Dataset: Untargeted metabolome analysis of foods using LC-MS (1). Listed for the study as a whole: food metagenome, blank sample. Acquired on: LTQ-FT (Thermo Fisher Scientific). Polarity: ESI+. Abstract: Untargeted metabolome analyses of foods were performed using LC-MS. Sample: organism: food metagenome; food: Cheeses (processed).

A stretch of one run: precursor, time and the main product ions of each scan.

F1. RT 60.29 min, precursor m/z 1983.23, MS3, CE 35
MZ:1905.967 | rel:29; MZ:1913.033 | rel:5; MZ:1937.977 | rel:11; MZ:1943.257 | rel:100; MZ:1949.791 | rel:10; MZ:1950.561 | rel:25; MZ:1963.365 | rel:10; MZ:1964.913 | rel:20; MZ:1972.315 | rel:33; MZ:1980.220 | rel:5

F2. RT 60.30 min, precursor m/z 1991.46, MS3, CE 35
MZ:1920.098 | rel:20; MZ:1920.841 | rel:19; MZ:1952.831 | rel:21; MZ:1956.583 | rel:78; MZ:1960.499 | rel:41; MZ:1973.171 | rel:45; MZ:1977.167 | rel:100; MZ:1978.049 | rel:82; MZ:1985.676 | rel:63; MZ:1986.826 | rel:39

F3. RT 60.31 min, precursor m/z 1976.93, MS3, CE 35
MZ:1888.795 | rel:100; MZ:1900.839 | rel:33; MZ:1918.389 | rel:94; MZ:1924.727 | rel:56; MZ:1952.632 | rel:26; MZ:1964.595 | rel:14; MZ:1965.380 | rel:14; MZ:1968.392 | rel:17; MZ:1969.550 | rel:16; MZ:1973.325 | rel:36

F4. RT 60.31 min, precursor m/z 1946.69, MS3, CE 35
MZ:1823.973 | rel:14; MZ:1857.559 | rel:34; MZ:1881.110 | rel:5; MZ:1898.500 | rel:5; MZ:1924.696 | rel:5; MZ:1926.527 | rel:9; MZ:1933.250 | rel:9; MZ:1936.950 | rel:11; MZ:1938.387 | rel:4; MZ:1942.110 | rel:100

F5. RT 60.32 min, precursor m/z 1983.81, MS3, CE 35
MZ:1874.894 | rel:64; MZ:1908.341 | rel:98; MZ:1914.048 | rel:29; MZ:1937.078 | rel:26; MZ:1945.715 | rel:100; MZ:1952.720 | rel:51; MZ:1958.045 | rel:66; MZ:1974.215 | rel:32; MZ:1977.770 | rel:64; MZ:1981.046 | rel:32

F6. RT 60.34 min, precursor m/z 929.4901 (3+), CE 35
MZ:990.944 | rel:15; MZ:1026.514 | rel:21; MZ:1921.941 | rel:13; MZ:1936.620 | rel:48; MZ:1946.931 | rel:47; MZ:1950.125 | rel:62; MZ:1957.182 | rel:74; MZ:1983.349 | rel:100; MZ:1990.118 | rel:27; MZ:1994.486 | rel:23

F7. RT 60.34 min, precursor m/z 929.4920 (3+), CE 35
MZ:874.585 | rel:29; MZ:941.508 | rel:15; MZ:991.095 | rel:46; MZ:1026.339 | rel:27; MZ:1026.940 | rel:17; MZ:1947.008 | rel:57; MZ:1954.290 | rel:16; MZ:1964.699 | rel:16; MZ:1970.653 | rel:100; MZ:1992.406 | rel:16

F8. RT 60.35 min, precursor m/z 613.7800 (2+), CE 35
MZ:421.066 | rel:52; MZ:492.205 | rel:61; MZ:531.273 | rel:24; MZ:596.004 | rel:11; MZ:735.474 | rel:79; MZ:740.417 | rel:10; MZ:806.486 | rel:85; MZ:905.556 | rel:11; MZ:1060.633 | rel:12; MZ:1061.310 | rel:100

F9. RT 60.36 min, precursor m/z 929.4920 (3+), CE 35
MZ:1908.946 | rel:100; MZ:1920.765 | rel:18; MZ:1923.893 | rel:56; MZ:1925.575 | rel:12; MZ:1940.016 | rel:11; MZ:1954.804 | rel:18; MZ:1960.815 | rel:43; MZ:1969.118 | rel:48; MZ:1970.266 | rel:15; MZ:1975.932 | rel:22

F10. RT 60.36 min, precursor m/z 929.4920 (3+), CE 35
MZ:874.984 | rel:47; MZ:991.534 | rel:50; MZ:1026.886 | rel:58; MZ:1737.531 | rel:28; MZ:1924.530 | rel:52; MZ:1971.442 | rel:38; MZ:1973.151 | rel:51; MZ:1978.696 | rel:100; MZ:1984.985 | rel:42; MZ:1993.627 | rel:31

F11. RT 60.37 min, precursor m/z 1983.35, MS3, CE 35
MZ:1826.460 | rel:16; MZ:1915.308 | rel:25; MZ:1925.892 | rel:77; MZ:1932.766 | rel:27; MZ:1935.888 | rel:12; MZ:1946.064 | rel:9; MZ:1959.522 | rel:100; MZ:1965.436 | rel:10; MZ:1969.927 | rel:80; MZ:1974.158 | rel:12

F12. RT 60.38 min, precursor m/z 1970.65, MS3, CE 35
MZ:1696.764 | rel:10; MZ:1828.492 | rel:13; MZ:1897.732 | rel:17; MZ:1911.591 | rel:8; MZ:1921.387 | rel:16; MZ:1930.317 | rel:22; MZ:1941.885 | rel:100; MZ:1957.178 | rel:7; MZ:1964.558 | rel:18; MZ:1967.168 | rel:12
